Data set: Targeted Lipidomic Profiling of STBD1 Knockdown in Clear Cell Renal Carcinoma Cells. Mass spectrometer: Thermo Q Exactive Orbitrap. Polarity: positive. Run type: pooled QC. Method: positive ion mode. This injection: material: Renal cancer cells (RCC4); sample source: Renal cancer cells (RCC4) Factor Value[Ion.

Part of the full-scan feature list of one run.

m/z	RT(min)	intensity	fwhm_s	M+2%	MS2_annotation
704.5225	7.23	2.9e6	14	11	PC 30:1, C38H74NO8P [M+H]+
625.5192	7.23	1.9e6	8	11
694.5228	7.28	9.2e5	8	9
730.5383	7.44	1.5e6	20	-	C40H77NO8P+
570.5476	7.55	1.1e6	8	8
780.5540	7.66	4.0e6	11	-	C44H78NO8P [M+H]+
698.4990	7.74	1.3e7	6	13	C42H68NO7+
681.4725	7.74	5.7e6	6	11
768.5774	7.74	3.6e6	6	15
782.5930	7.74	3.1e6	6	14
754.5618	7.74	1.4e6	6	-
725.5099	7.74	1.2e6	8	-
740.5460	7.74	9.4e5	6	-
739.5257	7.76	1.4e6	8	-
755.5595	7.76	1.1e6	9	-
339.2892	7.81	1.7e6	18	2	C21H39O3+
1024.6782	7.84	1.2e6	6	21
1046.6598	7.87	1.9e6	8	18
570.5472	7.90	1.1e7	8	9
759.5876	7.90	2.4e6	8	11
764.5435	7.90	2.3e6	8	-
715.5821	7.90	1.6e6	7	12
718.5381	7.90	1.4e6	18	-
742.5608	7.92	1.7e6	8	-
708.5382	7.92	1.6e6	6	9
651.5347	7.95	9.5e5	8	-	C43H72O5 [M+H-H2O]+
828.5515	8.08	2.7e6	8	-	C46H80NO8P [M+Na]+
764.5216	8.08	2.1e6	14	-	C43H75NO8P+
741.5277	8.08	1.0e6	12	-
793.5440	8.08	9.3e5	8	-
725.5563	8.11	2.3e7	8	10
862.6248	8.11	1.4e7	7	16
577.5190	8.11	6.7e6	7	9	C37H70O5 [M+H-H2O]+
884.6068	8.11	3.7e6	7	19
844.6142	8.11	2.9e6	7	-
520.5088	8.11	2.3e6	7	-
730.5376	8.11	2.1e6	11	-	C40H77NO8P+
854.5708	8.11	2.1e6	12	19	C48H82NO8P [M+Na]+
538.5195	8.11	9.9e5	6	-	Cer 34:1;O2, C34H67NO3 [M+H]+
703.5746	8.14	1.9e8	9	11
806.5691	8.14	2.4e7	9	-	C46H81NO8P+
744.5534	8.14	2.8e6	12	11	C41H78NO8P [M+H]+
702.5736	8.14	1.0e6	7	-
836.5434	8.16	7.4e6	9	21	PS 40:6, C46H78NO10P [M+H]+
764.5583	8.16	4.3e6	7	-	PC O-36:6, C44H78NO7P [M+H]+
756.5535	8.16	3.9e6	10	12
770.5691	8.16	3.7e6	9	11	C43H80NO8P [M+H]+
859.5304	8.16	9.8e5	7	-
832.5848	8.18	2.3e7	9	15	C48H82NO8P [M+H]+
782.5691	8.18	8.0e6	12	16
740.5227	8.18	1.3e6	7	-
885.5460	8.18	1.1e6	7	-
706.5378	8.21	1.2e8	9	10	C38H77NO8P+
728.5198	8.21	6.8e6	12	-
790.5743	8.21	9.1e5	9	-	PC O-38:7, C46H80NO7P [M+H]+
738.6465	8.23	1.4e8	6	11
627.5346	8.23	2.7e7	6	10
904.5908	8.23	1.0e7	6	17
603.5346	8.23	9.2e6	9	8	C39H71O4+
887.5644	8.23	8.9e6	6	17
737.6403	8.23	6.1e6	6	-
880.5906	8.23	2.2e6	7	-
863.5646	8.23	2.2e6	9	21
909.5464	8.23	1.3e6	7	-
369.3512	8.23	9.9e5	7	-
760.6283	8.26	9.5e6	9	11
653.5502	8.26	1.9e6	6	-
930.6061	8.26	1.0e6	7	-	PI 40:5, C49H85O13P [M+NH4]+
729.5903	8.28	1.8e6	9	-	C41H82N2O6P+
584.5611	8.33	3.6e6	8	6
492.4773	8.33	1.3e6	6	-	Cer 32:1;O2, C32H63NO3 [M+H-H2O]+
532.4702	8.33	1.0e6	6	-
788.5546	8.33	9.1e5	8	-
732.5535	8.36	8.4e7	16	12
536.1654	8.36	8.3e7	8	31
754.5353	8.36	1.6e7	14	10
766.5737	8.36	5.0e6	11	12	PC O-36:5, C44H80NO7P [M+H]+
519.1391	8.36	2.2e6	8	31
822.5230	8.36	1.2e6	9	11
503.1075	8.36	1.1e6	6	37
762.5275	8.38	1.5e6	11	103
770.5098	8.38	1.1e6	14	23
466.5346	8.38	9.3e5	8	-
804.5513	8.41	2.8e6	9	-
782.5690	8.43	1.9e7	9	-
792.5895	8.43	2.1e6	12	20	C46H83NO7P+
722.5119	8.46	1.0e7	7	14
577.5188	8.46	2.0e6	9	7	C37H69O4+
744.4935	8.46	9.5e5	9	-
830.5669	8.48	3.1e6	12	-
790.5380	8.48	3.1e6	7	15
788.5436	8.48	1.4e6	18	-
808.5848	8.51	2.4e7	10	14
518.4932	8.51	2.0e6	6	-
1454.1032	8.51	1.5e6	6	40
536.5036	8.51	1.3e6	6	-
558.4857	8.51	1.2e6	6	-
838.5590	8.51	9.6e5	9	15
722.5537	8.53	2.0e7	7	10
700.5720	8.53	1.6e7	6	11	HexCer 34:1;O2, C40H77NO8 [M+H]+
682.5614	8.53	9.7e6	6	11
520.5090	8.53	2.9e6	6	-	Cer 34:1;O2, C34H67NO3 [M+H-H2O]+
1422.1203	8.53	2.8e6	6	44
748.5269	8.53	2.4e6	9	-
538.5196	8.53	1.6e6	6	-
1480.1180	8.53	1.4e6	7	59
1427.1379	8.53	1.1e6	7	49
864.6408	8.53	1.0e6	7	-
705.5903	8.55	3.2e7	7	10	C39H82N2O6P+
834.6006	8.55	8.0e6	9	16	C48H84NO8P [M+H]+
727.5722	8.55	6.8e6	9	10
856.5827	8.55	9.4e5	10	-
790.5746	8.58	1.8e6	9	-	PC O-38:7, C46H80NO7P [M+H]+
758.5692	8.60	5.9e7	20	13	C42H80NO8P [M+H]+
780.5512	8.60	1.0e7	20	-	C42H80NO8P [M+Na]+
690.5068	8.63	1.3e6	11	-
848.5391	8.63	1.1e6	11	9
540.5350	8.66	3.6e7	8	7
724.5272	8.66	1.3e6	9	13
629.5503	8.68	2.9e6	8	12
740.5225	8.68	2.2e6	8	-
784.5849	8.71	4.2e7	18	13
806.5670	8.73	9.6e6	9	-
716.5228	8.73	3.3e6	15	11
605.3156	8.73	2.8e6	6	-	Bis (2,4-di-tert-butylphenyl) pentaerythritol diphosphite, C33H50O6P2 [M+H]+
717.5899	8.73	1.1e6	9	11	C40H81N2O6P [M+H]+
766.5382	8.79	5.9e6	9	-	C43H77NO8P+
690.5434	8.79	2.9e6	12	-	PC O-30:1, C38H76NO7P [M+H]+
814.5709	8.79	1.3e6	8	-
792.5901	8.81	5.8e6	16	-	PC O-38:6, C46H82NO7P [M+H]+
720.5537	8.81	5.4e6	11	-	C39H79NO8P+
792.5544	8.84	1.2e6	10	-	C45H79NO8P+
843.5829	8.84	1.1e6	18	-
818.6044	8.86	2.6e6	10	20
1528.2028	8.86	2.4e6	6	32
791.5705	8.86	1.5e6	27	-
753.6133	8.89	4.4e8	7	11
752.6074	8.89	2.8e7	7	-
775.5948	8.89	2.7e7	12	11
748.5279	8.89	2.0e7	7	13
1194.8184	8.89	1.2e7	6	34
1506.2201	8.89	1.0e7	6	41
1501.1251	8.89	1.8e6	7	59
1199.7720	8.89	1.3e6	7	-
1505.2152	8.89	1.3e6	6	-
1537.1915	8.89	1.1e6	7	42
1151.8984	8.89	9.9e5	7	-
513.5371	8.91	8.1e7	6	6
531.5477	8.91	4.8e7	6	6
746.5696	8.91	2.7e7	9	11	C41H80NO8P [M+H]+
553.5297	8.91	1.6e7	7	6
1084.0701	8.91	6.7e6	6	31
512.5311	8.91	5.1e6	6	-
530.5417	8.91	3.2e6	6	-
766.5742	8.91	3.0e6	10	-	PC O-36:5, C44H80NO7P [M+H]+
716.5586	8.91	1.9e6	17	-	C40H78NO7P [M+H]+
1306.1376	8.91	1.9e6	7	53
271.3119	8.91	1.8e6	6	-
495.5263	8.91	1.6e6	6	-
751.6010	8.91	9.3e5	9	-
552.5230	8.91	9.3e5	7	-
1499.1756	8.91	9.2e5	9	-
692.5588	8.93	1.1e7	12	12	C38H79NO7P+
768.5506	8.93	2.5e6	15	12
702.5878	8.96	5.9e6	6	10
724.5696	8.96	4.3e6	7	10
774.5434	8.96	3.3e6	9	22	C45H77NO7P+
540.5352	8.96	2.2e6	6	-
810.6005	8.98	1.0e7	13	15	C46H84NO8P [M+H]+
742.5383	8.98	3.3e6	9	11
714.5413	8.98	1.0e6	15	-
629.5502	9.01	1.3e6	8	10
772.5849	9.03	1.4e7	12	15	C43H82NO8P [M+H]+
832.5828	9.03	1.6e6	15	-	C46H84NO8P [M+Na]+
794.5672	9.06	2.4e6	14	-	C43H82NNaO8P+
766.5385	9.08	4.9e6	9	-	C43H77NO8P+
790.5722	9.14	2.0e6	11	-
736.5699	9.14	1.1e6	6	12
768.5897	9.16	8.0e6	14	-	PC O-36:4, C44H82NO7P [M+H]+
711.5666	9.16	4.2e6	8	10
740.5565	9.16	2.0e6	19	-
816.5881	9.19	1.5e6	12	-
742.5739	9.19	1.4e6	12	-
718.5746	9.22	1.2e7	17	11	C40H80NO7P [M+H]+
794.6054	9.22	9.2e6	11	12	C46H84NO7P [M+H]+
605.5505	9.22	6.7e6	8	9	C39H73O4+
865.5804	9.22	1.9e6	8	13
882.6064	9.22	1.6e6	8	17
887.5622	9.22	1.0e6	9	18
724.5276	9.24	1.9e7	8	14
798.6005	9.24	2.4e6	11	14	C45H85NO8P+
746.5102	9.24	2.2e6	9	-	C41H74NNaO7P+
820.6211	9.24	1.6e6	9	13
674.5121	9.24	1.1e6	9	-
834.6008	9.26	8.6e6	9	-	C48H84NO8P [M+H]+
856.5829	9.26	1.3e6	9	-
750.5432	9.29	1.2e7	8	-
860.6158	9.29	1.1e6	9	-
772.5269	9.32	1.6e6	11	-	C43H76NNaO7P+
730.5386	9.32	1.0e6	9	-
731.6062	9.34	3.8e6	11	13	C41H84N2O6P+
858.5980	9.34	1.6e6	9	-
766.5721	9.34	1.5e6	9	-
756.5514	9.37	8.9e6	8	-
836.6160	9.37	8.4e6	11	13
744.5901	9.37	7.7e6	12	11
776.5589	9.37	1.2e6	9	-
734.5695	9.40	7.1e7	9	12
631.5661	9.40	1.2e6	11	-	C41H76O5 [M+H-H2O]+
782.5670	9.45	1.5e7	16	-
862.6325	9.45	7.1e6	9	19	C50H88NO8P [M+H]+
726.5429	9.45	3.5e6	9	14
1494.1476	9.45	3.5e6	7	44
610.1845	9.47	1.6e8	7	42
790.5590	9.47	1.5e7	10	76
752.5591	9.47	5.0e6	7	9
760.6576	9.47	3.5e6	11	-
700.5282	9.47	2.8e6	9	13	C39H75NO7P+
1542.1466	9.47	2.5e6	10	51
761.6460	9.47	1.6e6	9	-
760.5854	9.49	6.0e8	10	12	C42H82NO8P [M+H]+
1520.1640	9.49	2.4e7	7	53
1550.1306	9.49	1.0e6	6	108
355.0692	9.49	9.5e5	6	-
605.5501	9.52	3.6e6	10	8	C39H73O4+
1546.1797	9.54	9.7e6	9	46
706.5738	9.54	1.7e6	10	-
520.5090	9.57	2.3e7	6	6	Cer 34:1;O2, C34H67NO3 [M+H-H2O]+
810.6004	9.57	1.6e7	9	-	C46H84NO8P [M+H]+
538.5196	9.57	1.4e7	6	7	Cer 34:1;O2, C34H67NO3 [M+H]+
494.5660	9.57	1.6e6	7	-
1568.1622	9.57	1.4e6	13	-
786.6008	9.59	2.6e8	10	14	C44H85NO8P+
836.6164	9.59	7.4e6	10	15
1572.1962	9.59	4.5e6	9	51
794.6297	9.59	3.8e6	7	-
538.5922	9.59	2.7e6	7	-
560.5012	9.59	1.8e6	7	-
808.5826	9.61	1.2e7	20	-
750.5430	9.61	9.1e6	7	-
770.6058	9.61	3.7e6	14	14
1594.1792	9.61	9.0e5	7	108
732.5901	9.66	2.2e6	17	-	C41H82NO7P [M+H]+
612.5925	9.66	1.2e6	8	-
876.5706	9.69	9.1e5	12	-
728.6037	9.72	1.4e6	8	-	HexCer 36:1;O2, C42H81NO8 [M+H]+
726.5431	9.74	2.5e6	9	13
748.5855	9.77	2.6e6	26	101	C41H82NO8P [M+H]+
718.5386	9.80	1.8e7	9	12
733.6223	9.80	2.2e6	9	9	C41H85N2O6P [M+H]+
740.5206	9.80	1.5e6	8	12	C39H76NO8P [M+Na]+
577.5186	9.80	1.1e6	9	11	C37H69O4+
818.6058	9.80	1.0e6	14	-
812.6164	9.82	1.1e7	14	14	PC 38:3, C46H86NO8P [M+H]+
1466.9105	9.82	1.2e6	6	38
1488.8928	9.82	1.1e6	6	39
663.4539	9.85	6.5e7	8	11
764.5741	9.85	4.3e7	8	15
750.5587	9.85	2.1e7	8	20
768.5537	9.85	1.6e7	8	13
680.4804	9.85	8.4e6	8	11
685.4357	9.85	4.3e6	8	11
722.5281	9.85	3.8e6	8	14
736.5431	9.85	3.4e6	8	36
707.4915	9.85	3.3e6	8	-
694.4961	9.85	2.5e6	8	11
1342.9287	9.85	1.6e6	5	-
708.5125	9.85	1.4e6	8	-
794.5699	9.87	4.6e6	8	-
603.5341	9.87	2.5e6	8	-	C39H71O4+
744.5541	9.90	4.7e7	8	11
766.5361	9.90	3.5e6	9	-
1488.1005	9.90	1.5e6	8	32
400.3974	9.90	9.8e5	12	-
562.4553	9.92	1.2e6	8	-
1263.8316	9.92	9.9e5	6	33
820.6210	9.98	2.6e6	15	-	PC O-40:6, C48H86NO7P [M+H]+
540.5354	10.00	7.9e6	6	6
718.5745	10.00	6.1e6	14	-	C40H80NO7P [M+H]+
562.5174	10.00	5.6e6	6	7
740.5568	10.00	1.5e6	11	-
785.7719	10.00	1.1e6	8	16
568.5667	10.02	1.8e7	8	9
776.5590	10.05	9.4e6	8	-	C45H79NO7P+
834.5988	10.05	1.9e6	27	-
798.5410	10.05	1.8e6	8	-
774.6009	10.08	1.5e7	12	12
744.5900	10.08	1.0e7	10	-
732.7455	10.08	5.8e6	9	12
796.5827	10.08	3.0e6	15	12
766.5730	10.08	2.3e6	14	-
838.6324	10.08	1.5e6	17	17
800.6165	10.15	6.8e6	12	14	C45H86NO8P [M+H]+
770.6042	10.15	2.3e6	26	-
752.6013	10.15	1.5e6	6	-
822.5983	10.15	1.4e6	12	18	C45H86NNaO8P+
720.5904	10.18	1.9e7	12	12	C40H83NO7P+
742.5725	10.18	4.0e6	12	-
594.5824	10.23	2.4e6	6	9
746.6060	10.26	4.0e7	17	12
768.5878	10.26	8.7e6	14	-
770.5691	10.34	2.5e6	9	13
794.6035	10.34	2.0e6	22	-
818.6034	10.34	9.9e5	15	-
796.6211	10.36	4.1e6	12	-
702.5432	10.39	1.8e7	9	-
772.6214	10.39	1.1e7	15	11	PC O-36:2, C44H86NO7P [M+H]+
562.4551	10.39	3.7e6	8	-
822.6370	10.39	2.4e6	12	14	C48H88NO7P [M+H]+
724.5252	10.39	2.3e6	9	-
732.5544	10.39	2.1e6	9	-	C40H79NO8P+
1123.9027	10.39	1.2e6	8	30
752.5589	10.41	1.5e7	8	14
774.5419	10.41	1.9e6	9	-	C43H78NNaO7P+
758.5697	10.41	1.0e6	9	-
778.5746	10.44	5.5e6	8	-
550.6286	10.44	1.5e6	6	-
684.2034	10.46	1.9e8	8	52
728.5588	10.46	3.8e6	11	-
890.6639	10.46	1.0e6	12	25	C52H93NO8P+
717.7343	10.49	7.4e6	9	14
864.6481	10.52	1.9e6	14	19	C50H90NO8P [M+H]+
784.5833	10.57	5.1e6	9	-
704.5586	10.57	2.7e6	12	11
762.6008	10.59	2.2e7	11	12	C42H85NO8P+
754.5747	10.62	3.5e6	8	13	C43H81NO7P+
730.5733	10.62	9.2e5	12	-
780.5903	10.64	1.7e6	9	-
788.6168	10.67	1.3e8	11	14	PC 36:1, C44H86NO8P [M+H]+
814.6321	10.67	2.6e7	12	14	C46H88NO8P [M+H]+
811.6643	10.67	1.7e6	11	12
1576.2279	10.67	1.6e6	8	51
1598.2089	10.67	1.1e6	9	54
810.5985	10.69	1.8e7	15	12	C44H86NNaO8P+
826.5723	10.69	1.1e6	15	22	C44H86KNO8P+
770.5699	10.69	1.1e6	8	-
811.1001	10.69	1.0e6	11	-
522.5975	10.72	1.4e8	6	8
836.6144	10.72	3.3e6	20	-
878.5863	10.72	1.6e6	15	13
1310.2081	10.72	1.2e6	6	47
734.6059	10.75	9.0e5	28	9	C41H84NO7P [M+H]+
548.5406	10.77	2.0e6	8	8	Cer 36:1;O2, C36H71NO3 [M+H-H2O]+
566.5512	10.77	1.6e6	8	-	Cer 36:1;O2, C36H71NO3 [M+H]+
588.5331	10.80	3.2e6	6	8
720.5544	10.82	1.0e6	8	10	C39H79NO8P+
804.6328	10.88	1.1e6	6	17
778.6172	10.91	3.0e6	7	14
754.5749	10.91	2.0e6	8	-	C43H81NO7P+
1490.9090	10.91	1.5e6	7	37
798.6371	10.91	1.5e6	16	12	PC O-38:3, C46H88NO7P [M+H]+
1468.9269	10.91	1.3e6	7	44
746.5705	10.93	3.7e7	8	12
768.5521	10.93	4.7e6	8	13
605.5501	10.93	2.3e6	8	10	C39H73O4+
760.6220	10.93	1.8e6	13	9	C43H87NO7P+
840.6487	10.93	1.6e6	10	17
1492.1328	10.93	1.4e6	6	45
1514.1154	10.93	1.0e6	8	42
772.5855	10.96	3.2e6	8	18
716.5595	10.96	9.1e5	10	-
830.6487	11.01	2.3e6	6	17
640.6245	11.01	1.2e6	6	-
1265.8481	11.01	9.9e5	8	36
804.6335	11.04	9.1e5	8	-
610.5407	11.12	7.1e6	7	8
590.5493	11.20	1.2e6	7	-
1156.7709	11.23	2.4e6	7	28
1134.7893	11.23	1.9e6	7	23
802.6329	11.23	9.8e5	15	-	PC 37:1, C45H88NO8P [M+H]+
607.6507	11.26	1.7e7	8	10
772.6219	11.26	1.9e6	13	-	PC O-36:2, C44H86NO7P [M+H]+
780.6327	11.28	1.1e6	8	13
651.6768	11.31	1.1e6	6	11
806.6070	11.34	1.2e6	10	14
596.5983	11.42	8.2e6	8	8
748.6220	11.42	5.0e6	20	13	C42H86NO7P [M+H]+
770.6037	11.42	1.2e6	19	-
818.6484	11.42	1.2e6	8	15
593.6347	11.47	1.0e7	8	9
651.5536	11.47	2.0e6	8	12
758.2222	11.49	1.7e8	6	61
785.2326	11.49	3.5e6	6	56
730.5749	11.52	8.6e6	9	-
774.6371	11.52	8.3e6	17	14	C44H88NO7P [M+H]+
994.7169	11.52	8.1e6	6	22	C54H101NO13 [M+Na]+
972.7351	11.52	3.7e6	6	19
796.6193	11.52	2.6e6	12	-
752.5572	11.55	1.5e6	9	-	C41H80NNaO7P+
621.6662	11.57	4.7e6	6	11
968.7017	11.57	1.5e6	8	18	C52H99NNaO13+
946.7197	11.57	1.2e6	6	22
591.4965	11.60	1.4e7	8	8
622.6140	11.60	1.9e6	8	10
1160.0039	11.60	1.8e6	6	29
665.6923	11.62	1.0e6	8	11
813.6850	11.65	8.1e6	11	15	C47H94N2O6P+
835.6669	11.65	2.4e6	9	15
617.5121	11.70	7.5e6	9	9	C37H70NaO5+
732.5901	11.70	2.1e6	11	11
